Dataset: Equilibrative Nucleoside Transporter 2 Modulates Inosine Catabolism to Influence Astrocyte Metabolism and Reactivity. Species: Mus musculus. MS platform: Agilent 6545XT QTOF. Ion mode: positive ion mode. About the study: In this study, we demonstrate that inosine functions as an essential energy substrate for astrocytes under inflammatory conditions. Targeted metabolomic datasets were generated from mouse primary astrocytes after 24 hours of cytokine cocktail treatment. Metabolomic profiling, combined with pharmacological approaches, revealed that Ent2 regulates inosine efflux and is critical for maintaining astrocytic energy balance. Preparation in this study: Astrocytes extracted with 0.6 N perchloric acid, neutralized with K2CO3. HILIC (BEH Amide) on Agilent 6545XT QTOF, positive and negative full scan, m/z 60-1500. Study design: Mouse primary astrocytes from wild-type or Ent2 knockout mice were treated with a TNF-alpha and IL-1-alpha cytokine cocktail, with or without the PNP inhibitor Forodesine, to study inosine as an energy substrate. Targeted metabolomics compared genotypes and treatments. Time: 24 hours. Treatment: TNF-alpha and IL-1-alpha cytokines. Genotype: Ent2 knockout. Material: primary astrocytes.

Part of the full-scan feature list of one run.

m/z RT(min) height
1013.496 7.60 5.9e2
1009.496 7.60 5.7e2
1247.621 7.60 5.7e2
1013.696 7.60 5.5e2
862.412 7.60 5.5e2
1035.093 7.60 5.4e2
739.644 7.60 5.1e2
1013.895 7.60 5.1e2
837.912 7.60 5.0e2
1013.095 7.60 4.8e2
857.266 7.60 4.7e2
1009.296 7.60 4.6e2
1035.294 7.60 4.3e2
730.794 7.60 4.3e2
1026.289 7.60 4.2e2
739.357 7.60 4.0e2
1008.688 7.60 3.9e2
844.578 7.60 3.8e2
869.754 7.60 3.8e2
1034.289 7.60 3.8e2
1045.690 7.60 3.2e2
1018.694 7.60 3.2e2
862.246 7.60 3.1e2
1251.362 7.60 2.7e2
713.504 7.61 1.4e3
713.647 7.61 1.2e3
624.318 7.61 1.1e3
623.941 7.61 1.0e3
1029.693 7.61 9.6e2
841.417 7.61 9.3e2
85.910 7.61 9.2e2
831.417 7.61 9.1e2
716.217 7.61 8.9e2
859.079 7.61 8.2e2
721.646 7.61 7.2e2
858.079 7.61 6.2e2
716.073 7.61 6.0e2
725.074 7.61 6.0e2
840.747 7.61 5.7e2
730.937 7.61 5.5e2
715.069 7.61 5.5e2
1008.893 7.61 5.4e2
1034.892 7.61 5.2e2
718.498 7.61 4.3e2
736.500 7.61 4.3e2
731.081 7.61 4.1e2
779.522 7.61 4.0e2
854.412 7.61 3.6e2
624.066 7.61 1.4e3
834.747 7.61 1.4e3
715.643 7.61 1.2e3
712.787 7.61 7.4e2
832.587 7.61 5.7e2
746.925 7.61 4.6e2
779.426 7.61 4.4e2
375.097 7.61 4.4e2
626.814 7.61 3.1e2
210.196 7.62 3.8e2
180.997 7.63 4.4e2
281.048 7.63 3.4e2
952.296 7.63 3.3e2
857.573 7.63 3.2e2
205.035 7.63 2.7e2
144.102 7.64 4.7e2
109.064 7.64 4.3e2
156.961 7.66 3.1e2
108.080 7.67 3.6e2
359.123 7.67 3.5e2
153.091 7.68 3.0e2
180.998 7.69 3.5e2
830.587 7.71 9.3e2
712.792 7.71 6.1e2
996.702 7.71 5.7e2
997.103 7.71 5.2e2
129.101 7.71 2.4e2
712.363 7.71 1.8e3
712.076 7.71 1.6e3
482.270 7.71 1.5e3
712.648 7.71 9.8e2
623.442 7.71 9.6e2
711.933 7.71 7.8e2
996.902 7.71 6.7e2
623.568 7.71 5.6e2
111.080 7.71 5.1e2
712.506 7.72 1.5e3
830.752 7.72 1.1e3
623.317 7.72 8.2e2
623.193 7.72 5.0e2
996.503 7.72 4.0e2
830.419 7.72 3.7e2
113.115 7.73 4.0e2
90.110 7.76 4.1e2
139.051 7.76 4.0e2
127.074 7.76 3.9e2
91.054 7.77 4.2e2
128.070 7.77 2.3e2
714.641 7.79 4.3e2
109.101 7.79 3.2e2
172.181 7.80 3.6e2
251.981 7.80 3.1e2
